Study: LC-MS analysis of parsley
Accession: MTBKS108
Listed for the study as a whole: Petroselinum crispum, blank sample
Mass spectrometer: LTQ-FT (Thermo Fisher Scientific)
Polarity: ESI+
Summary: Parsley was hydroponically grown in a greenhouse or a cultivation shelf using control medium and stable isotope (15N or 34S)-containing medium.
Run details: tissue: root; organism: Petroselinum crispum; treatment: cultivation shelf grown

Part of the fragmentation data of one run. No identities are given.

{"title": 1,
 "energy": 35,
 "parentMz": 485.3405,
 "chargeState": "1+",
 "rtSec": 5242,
 "data": {"343.3100": 574, "357.2672": 421, "358.2884": 324, "359.2782": 597, "387.3314": 646, "401.3501": 387, "457.4463": 654, "458.5052": 358, "467.4461": 999, "468.4074": 556}}

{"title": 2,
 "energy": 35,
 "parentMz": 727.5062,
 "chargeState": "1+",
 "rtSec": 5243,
 "data": {"583.5800": 173, "599.4501": 654, "600.4973": 232, "601.5589": 262, "671.1103": 181, "671.7169": 415, "681.5984": 185, "699.6357": 479, "709.6023": 999, "710.6240": 416}}

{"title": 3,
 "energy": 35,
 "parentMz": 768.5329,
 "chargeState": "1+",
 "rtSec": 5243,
 "data": {"514.4921": 122, "614.5081": 127, "626.5809": 140, "640.5355": 999, "642.6371": 138, "712.5944": 722, "726.7888": 146, "738.7599": 120, "740.7352": 378, "750.6296": 724}}

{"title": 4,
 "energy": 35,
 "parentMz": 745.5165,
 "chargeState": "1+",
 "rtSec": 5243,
 "data": {"369.2479": 89, "427.3849": 113, "468.0797": 85, "561.6864": 126, "599.3517": 193, "603.4786": 143, "617.5248": 307, "699.6559": 256, "717.8073": 245, "727.7032": 999}}

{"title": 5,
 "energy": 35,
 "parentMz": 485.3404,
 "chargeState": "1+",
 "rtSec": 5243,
 "data": {"343.3467": 533, "357.3456": 313, "358.3438": 299, "359.3264": 496, "373.3578": 302, "387.3460": 505, "457.4775": 653, "458.4675": 335, "467.3863": 999, "468.4171": 557}}

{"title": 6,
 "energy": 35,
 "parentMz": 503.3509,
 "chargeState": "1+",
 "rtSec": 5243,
 "data": {"299.2057": 127, "343.3665": 112, "359.3115": 105, "361.3977": 189, "375.2224": 130, "404.3907": 94, "405.4266": 79, "467.3330": 77, "475.4504": 253, "485.5196": 999}}

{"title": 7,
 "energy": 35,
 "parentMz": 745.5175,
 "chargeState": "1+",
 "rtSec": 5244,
 "data": {"511.4374": 88, "599.4901": 106, "601.7284": 83, "603.5277": 146, "617.7322": 247, "689.4316": 121, "699.5609": 187, "709.7256": 151, "717.7950": 184, "727.6019": 999}}

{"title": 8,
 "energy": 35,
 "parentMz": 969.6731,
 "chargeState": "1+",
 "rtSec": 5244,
 "data": {"813.7462": 105, "815.7418": 139, "823.6934": 153, "827.7133": 125, "841.6105": 565, "843.8074": 125, "913.7032": 489, "923.7369": 154, "941.9146": 298, "951.7068": 999}}

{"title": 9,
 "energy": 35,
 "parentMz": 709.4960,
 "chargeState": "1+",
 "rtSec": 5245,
 "data": {"555.4768": 279, "567.5651": 404, "581.4891": 800, "583.5106": 565, "597.6060": 240, "610.5797": 369, "611.6009": 438, "653.6671": 668, "681.6679": 845, "691.5928": 999}}

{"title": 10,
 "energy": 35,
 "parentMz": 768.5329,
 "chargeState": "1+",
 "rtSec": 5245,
 "data": {"640.5202": 999, "641.5740": 423, "642.5499": 235, "712.6799": 554, "713.6238": 261, "727.6805": 203, "740.7544": 341, "741.7812": 167, "750.6715": 756, "751.7347": 436}}

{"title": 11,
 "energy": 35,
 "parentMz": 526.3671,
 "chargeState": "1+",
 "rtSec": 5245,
 "data": {"372.3651": 344, "384.3948": 224, "398.3984": 668, "400.4307": 307, "412.4095": 300, "427.3796": 216, "470.4550": 814, "484.5529": 194, "498.5230": 423, "508.4661": 999}}

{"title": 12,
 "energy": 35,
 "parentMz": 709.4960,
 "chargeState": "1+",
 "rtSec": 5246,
 "data": {"555.5454": 309, "567.5545": 266, "581.4969": 752, "583.5394": 600, "597.4835": 277, "610.5211": 429, "611.5302": 341, "653.6013": 579, "681.6852": 973, "691.5486": 999}}

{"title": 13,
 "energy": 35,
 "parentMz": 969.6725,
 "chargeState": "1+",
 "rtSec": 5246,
 "data": {"815.7158": 201, "823.6761": 224, "827.6162": 184, "841.6276": 875, "843.6931": 201, "913.6987": 838, "923.8030": 218, "941.9266": 600, "951.2591": 268, "951.9001": 999}}

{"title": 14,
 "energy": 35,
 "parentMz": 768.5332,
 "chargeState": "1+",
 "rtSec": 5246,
 "data": {"640.5333": 999, "641.5975": 414, "642.5616": 262, "712.6598": 691, "713.7490": 330, "727.6717": 177, "740.7054": 448, "741.6741": 268, "750.6610": 904, "751.6826": 469}}

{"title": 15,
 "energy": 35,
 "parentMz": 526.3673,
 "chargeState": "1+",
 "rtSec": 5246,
 "data": {"372.3373": 350, "384.3809": 230, "398.3037": 754, "400.4076": 248, "412.3066": 366, "427.4017": 208, "428.3806": 163, "470.4794": 851, "498.5142": 467, "508.4702": 999}}

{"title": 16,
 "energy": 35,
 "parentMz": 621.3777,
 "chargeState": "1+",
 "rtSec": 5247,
 "data": {"409.4158": 666, "410.3923": 999, "412.3176": 272, "425.2663": 383, "508.4444": 258, "537.7429": 391, "563.4258": 265, "588.4555": 426, "602.4228": 721, "603.4555": 791}}

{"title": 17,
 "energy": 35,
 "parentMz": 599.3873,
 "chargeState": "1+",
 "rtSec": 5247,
 "data": {"445.3826": 192, "457.4070": 256, "471.4058": 368, "473.3656": 246, "487.4569": 181, "500.4821": 250, "501.4089": 247, "543.4827": 353, "571.5308": 745, "581.4478": 999}}

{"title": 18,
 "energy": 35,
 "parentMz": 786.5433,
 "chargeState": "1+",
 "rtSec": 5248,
 "data": {"473.5748": 93, "640.6805": 108, "644.8060": 97, "658.5880": 356, "730.5540": 129, "740.6962": 155, "757.9448": 91, "758.7140": 177, "767.8159": 100, "768.7627": 999}}

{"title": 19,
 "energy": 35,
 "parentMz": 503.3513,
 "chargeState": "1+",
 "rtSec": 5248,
 "data": {"259.0381": 80, "299.2377": 180, "343.3676": 81, "359.3199": 70, "361.3140": 216, "375.4249": 86, "377.4418": 71, "457.5394": 83, "484.8053": 115, "485.4836": 999}}

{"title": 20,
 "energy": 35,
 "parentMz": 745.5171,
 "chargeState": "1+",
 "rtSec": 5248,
 "data": {"585.6888": 145, "599.5297": 224, "617.5159": 408, "618.4961": 129, "689.7234": 182, "699.6755": 130, "709.5595": 131, "717.7019": 181, "727.5667": 999, "728.6941": 370}}

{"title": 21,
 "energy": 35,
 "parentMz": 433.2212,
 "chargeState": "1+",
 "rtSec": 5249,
 "data": {"189.0315": 124, "323.3365": 129, "327.2497": 93, "337.1943": 78, "355.1929": 999, "365.2715": 71, "373.1533": 143, "383.2368": 113, "397.0803": 195, "415.2058": 459}}

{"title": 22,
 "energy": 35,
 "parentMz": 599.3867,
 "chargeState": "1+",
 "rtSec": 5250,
 "data": {"445.4269": 158, "457.3497": 269, "471.2448": 414, "473.3916": 350, "487.3823": 218, "500.3492": 270, "501.3992": 387, "543.5632": 255, "571.4979": 714, "581.5187": 999}}

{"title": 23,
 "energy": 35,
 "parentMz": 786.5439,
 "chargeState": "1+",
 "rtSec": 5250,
 "data": {"632.5360": 112, "640.4846": 96, "643.0946": 126, "657.5079": 77, "658.5862": 381, "726.5126": 93, "730.3416": 204, "740.3858": 83, "758.8215": 161, "768.6901": 999}}

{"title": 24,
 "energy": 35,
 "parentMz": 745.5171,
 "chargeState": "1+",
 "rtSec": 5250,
 "data": {"602.9173": 142, "617.4958": 269, "618.5646": 243, "671.6661": 195, "689.5759": 182, "699.5984": 176, "709.5374": 253, "717.7446": 197, "727.7662": 999, "728.6038": 563}}

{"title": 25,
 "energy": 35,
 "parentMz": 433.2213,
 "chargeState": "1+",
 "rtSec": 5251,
 "data": {"189.1219": 110, "323.1921": 126, "327.2152": 99, "337.2219": 86, "355.1241": 999, "373.2529": 141, "383.3275": 126, "397.3227": 166, "414.4990": 91, "415.1660": 513}}

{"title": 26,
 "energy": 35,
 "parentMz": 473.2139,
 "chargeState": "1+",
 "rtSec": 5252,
 "data": {"335.2029": 19, "337.1542": 23, "351.1853": 20, "353.2264": 83, "379.3144": 16, "383.3092": 112, "413.2446": 522, "443.1420": 19, "455.2523": 999, "463.3211": 21}}

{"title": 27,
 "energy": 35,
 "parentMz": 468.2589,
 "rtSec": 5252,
 "data": {"271.1993": 285, "339.2925": 293, "341.3127": 449, "355.3544": 426, "368.3079": 419, "369.3176": 999, "383.3608": 658, "439.4430": 673, "449.3850": 735, "450.4065": 342}}

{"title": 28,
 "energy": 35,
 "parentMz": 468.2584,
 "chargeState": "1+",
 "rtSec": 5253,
 "data": {"325.2519": 353, "327.3469": 302, "341.2850": 546, "355.3219": 468, "369.3206": 999, "370.3264": 384, "383.3059": 750, "439.4520": 726, "449.4559": 853, "450.4213": 390}}

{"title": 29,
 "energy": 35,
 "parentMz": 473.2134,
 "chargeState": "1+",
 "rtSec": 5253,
 "data": {"337.1873": 25, "343.3206": 19, "353.2014": 71, "355.2536": 20, "383.2648": 105, "413.2848": 622, "441.4397": 18, "454.7050": 90, "455.3060": 999, "463.6616": 20}}

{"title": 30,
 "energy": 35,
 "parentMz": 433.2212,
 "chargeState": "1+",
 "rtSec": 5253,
 "data": {"323.1392": 120, "337.2607": 116, "355.1945": 999, "356.1648": 239, "373.2191": 256, "383.2827": 204, "397.1453": 179, "404.3109": 90, "415.2561": 569, "416.2986": 262}}

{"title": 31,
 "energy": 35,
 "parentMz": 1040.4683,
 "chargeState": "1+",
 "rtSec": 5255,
 "data": {"403.2269": 132, "601.3864": 232, "619.3320": 249, "730.4695": 104, "748.3792": 287, "875.5592": 376, "893.5334": 589, "911.4142": 188, "1021.9011": 216, "1022.6489": 999}}

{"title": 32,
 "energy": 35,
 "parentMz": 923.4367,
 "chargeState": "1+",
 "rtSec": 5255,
 "data": {"311.3116": 255, "473.4456": 740, "615.7352": 593, "751.5015": 276, "757.8443": 218, "793.5992": 999, "794.5268": 242, "897.9026": 226, "904.5972": 676, "905.5889": 326}}

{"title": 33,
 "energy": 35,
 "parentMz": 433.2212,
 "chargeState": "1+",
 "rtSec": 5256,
 "data": {"323.2610": 87, "337.2707": 104, "355.1332": 999, "356.1662": 264, "373.1917": 215, "374.2247": 100, "383.2961": 117, "397.1811": 184, "415.1226": 592, "416.2173": 194}}

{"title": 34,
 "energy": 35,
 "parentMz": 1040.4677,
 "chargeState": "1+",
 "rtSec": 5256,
 "data": {"403.2243": 123, "601.5065": 158, "619.3833": 277, "748.4393": 257, "875.4905": 481, "893.6001": 534, "911.5884": 209, "978.5939": 106, "1021.8118": 138, "1022.4707": 999}}

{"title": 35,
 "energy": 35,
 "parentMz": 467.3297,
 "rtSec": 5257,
 "data": {"325.2918": 220, "339.3659": 216, "341.3337": 348, "355.3063": 264, "368.3815": 354, "369.3369": 907, "382.3891": 272, "383.3282": 599, "439.4851": 662, "449.3485": 999}}

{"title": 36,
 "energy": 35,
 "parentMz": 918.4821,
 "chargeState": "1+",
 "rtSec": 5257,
 "data": {"696.8688": 137, "739.6343": 201, "772.7010": 228, "789.5974": 132, "799.4849": 172, "831.5358": 129, "837.7252": 150, "847.7892": 138, "899.5913": 999, "900.5730": 430}}

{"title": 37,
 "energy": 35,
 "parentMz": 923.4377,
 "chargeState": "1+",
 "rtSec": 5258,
 "data": {"303.1895": 219, "473.3936": 335, "598.7482": 369, "700.7419": 266, "793.5596": 999, "863.9029": 349, "872.0715": 243, "878.6424": 299, "904.5484": 757, "905.5531": 885}}

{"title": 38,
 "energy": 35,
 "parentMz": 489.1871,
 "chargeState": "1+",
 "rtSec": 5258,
 "data": {"285.1250": 172, "361.2829": 174, "443.4419": 166, "445.8084": 145, "447.2982": 210, "457.4730": 254, "458.4422": 195, "460.4094": 280, "471.4817": 999, "473.4860": 267}}

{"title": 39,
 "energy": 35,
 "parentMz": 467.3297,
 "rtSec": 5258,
 "data": {"271.2213": 281, "341.2570": 432, "355.4083": 408, "368.3001": 438, "369.3013": 782, "382.3069": 255, "383.3504": 534, "425.3095": 255, "439.4715": 561, "449.3680": 999}}

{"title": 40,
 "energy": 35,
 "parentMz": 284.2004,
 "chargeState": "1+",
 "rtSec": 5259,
 "data": {"129.9827": 258, "156.1139": 346, "157.0717": 999, "158.0701": 219, "186.0685": 100, "199.1144": 60, "200.1252": 97, "254.1995": 53, "256.2437": 344, "257.2093": 102}}

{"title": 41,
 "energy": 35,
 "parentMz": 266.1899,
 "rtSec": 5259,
 "data": {"116.9492": 246, "118.0451": 177, "180.1114": 203, "181.1086": 418, "182.0549": 999, "194.0676": 789, "195.0442": 862, "196.0896": 505, "208.1557": 385, "222.2052": 153}}

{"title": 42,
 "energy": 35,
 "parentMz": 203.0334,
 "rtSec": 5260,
 "data": {"103.1154": 17, "109.1100": 15, "119.0379": 17, "130.9648": 221, "133.1549": 29, "147.0417": 468, "159.0557": 999, "161.1045": 39, "175.0144": 308, "185.0985": 46}}

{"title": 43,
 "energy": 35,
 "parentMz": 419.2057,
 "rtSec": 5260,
 "data": {"151.0551": 89, "169.1054": 43, "231.0187": 184, "300.2737": 50, "363.1780": 76, "373.1422": 41, "390.3024": 56, "391.3073": 47, "400.2562": 150, "401.3311": 999}}

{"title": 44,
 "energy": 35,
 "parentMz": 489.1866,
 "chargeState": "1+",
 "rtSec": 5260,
 "data": {"374.1313": 156, "389.2252": 147, "431.6790": 217, "442.8768": 149, "453.4428": 277, "457.2809": 180, "458.6936": 206, "470.4171": 830, "471.4287": 999, "473.3323": 204}}

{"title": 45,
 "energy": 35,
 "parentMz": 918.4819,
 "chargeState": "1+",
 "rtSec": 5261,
 "data": {"323.3019": 370, "387.1312": 276, "419.7032": 241, "485.4557": 254, "609.2712": 317, "770.3370": 225, "857.6001": 400, "888.2657": 283, "899.8343": 999, "900.6299": 426}}

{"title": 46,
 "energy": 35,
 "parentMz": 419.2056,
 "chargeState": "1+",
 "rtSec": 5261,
 "data": {"151.0841": 124, "168.8548": 72, "231.0699": 231, "255.0415": 59, "257.2491": 57, "300.3055": 48, "359.2788": 47, "363.2328": 75, "401.2942": 999, "409.5048": 124}}

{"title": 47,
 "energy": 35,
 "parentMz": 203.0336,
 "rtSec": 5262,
 "data": {"102.9789": 27, "105.0640": 16, "119.1130": 31, "131.0555": 215, "133.0966": 14, "147.0501": 408, "158.9805": 999, "161.2023": 23, "175.0504": 295, "185.1184": 33}}

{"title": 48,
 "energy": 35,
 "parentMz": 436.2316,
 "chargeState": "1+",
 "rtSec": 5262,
 "data": {"267.1466": 134, "357.3279": 63, "375.4626": 38, "377.3304": 50, "395.1325": 43, "399.2956": 36, "401.2346": 301, "417.4246": 198, "418.3831": 259, "419.0905": 999}}

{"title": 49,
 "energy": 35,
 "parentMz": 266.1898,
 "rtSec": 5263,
 "data": {"116.9909": 295, "180.1238": 254, "181.0790": 461, "182.0736": 986, "194.0926": 784, "195.0682": 999, "196.0845": 629, "208.0541": 425, "209.0623": 216, "222.1484": 170}}

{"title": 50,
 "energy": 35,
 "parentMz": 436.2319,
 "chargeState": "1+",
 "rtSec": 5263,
 "data": {"241.1619": 26, "267.1204": 132, "357.3056": 38, "377.3065": 37, "399.1389": 26, "401.2483": 240, "404.2262": 27, "417.2700": 137, "418.3477": 251, "419.0122": 999}}

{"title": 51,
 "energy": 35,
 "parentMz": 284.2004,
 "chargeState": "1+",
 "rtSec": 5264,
 "data": {"129.9355": 239, "156.1041": 329, "157.0665": 999, "158.0413": 240, "186.0482": 96, "199.0759": 63, "200.1138": 100, "256.2589": 361, "257.2319": 118, "267.2183": 52}}

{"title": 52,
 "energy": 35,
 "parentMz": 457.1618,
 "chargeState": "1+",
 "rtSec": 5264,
 "data": {"263.2651": 170, "327.2014": 128, "371.3035": 111, "396.1903": 709, "397.2141": 376, "403.3029": 872, "411.3341": 134, "421.3762": 999, "438.5019": 431, "439.3051": 875}}

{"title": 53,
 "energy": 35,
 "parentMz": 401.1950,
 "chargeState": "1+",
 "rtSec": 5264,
 "data": {"155.0064": 796, "169.1197": 523, "211.1251": 471, "243.1663": 523, "283.2315": 475, "313.1668": 959, "317.1717": 552, "331.1257": 536, "341.1973": 634, "383.1541": 999}}

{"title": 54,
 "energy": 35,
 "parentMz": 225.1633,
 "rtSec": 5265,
 "data": {"117.0596": 138, "129.0995": 242, "141.0041": 482, "152.9764": 286, "154.0624": 322, "155.0172": 999, "167.0443": 151, "168.0797": 148, "169.0496": 369, "183.1517": 188}}

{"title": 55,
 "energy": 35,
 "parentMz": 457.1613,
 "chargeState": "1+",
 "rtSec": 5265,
 "data": {"263.1017": 158, "294.9725": 115, "396.2229": 682, "397.2739": 340, "403.3502": 999, "411.4478": 228, "421.2900": 759, "425.1486": 137, "438.3069": 457, "439.3045": 948}}

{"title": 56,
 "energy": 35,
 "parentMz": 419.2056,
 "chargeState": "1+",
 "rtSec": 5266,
 "data": {"150.9248": 213, "168.9395": 111, "221.2228": 70, "231.0564": 295, "232.1117": 91, "255.1583": 81, "391.3455": 95, "401.2921": 375, "402.2838": 999, "403.1396": 73}}

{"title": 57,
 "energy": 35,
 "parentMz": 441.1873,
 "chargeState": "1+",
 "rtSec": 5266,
 "data": {"199.0296": 63, "303.0582": 58, "367.7451": 129, "381.2984": 164, "383.3431": 53, "385.7645": 55, "405.4085": 73, "422.4865": 236, "423.3264": 999, "424.2251": 84}}

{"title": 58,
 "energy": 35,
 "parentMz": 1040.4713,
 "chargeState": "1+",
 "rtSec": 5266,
 "data": {"601.4614": 298, "619.5026": 216, "730.4493": 123, "748.4766": 256, "875.4602": 301, "893.4604": 405, "894.4989": 167, "911.4597": 237, "1022.5416": 999, "1023.6389": 305}}

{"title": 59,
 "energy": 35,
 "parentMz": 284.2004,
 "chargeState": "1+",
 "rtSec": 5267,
 "data": {"129.9831": 239, "156.0163": 334, "157.0706": 999, "158.0077": 90, "186.1157": 103, "199.1245": 58, "200.0574": 132, "254.2274": 87, "256.1847": 450, "266.2112": 69}}

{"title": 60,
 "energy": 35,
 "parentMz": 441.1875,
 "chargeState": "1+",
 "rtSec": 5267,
 "data": {"198.9421": 105, "303.1854": 124, "379.0235": 48, "381.3097": 233, "385.8208": 53, "404.2146": 56, "405.2951": 57, "422.5043": 307, "423.2796": 999, "424.2480": 85}}
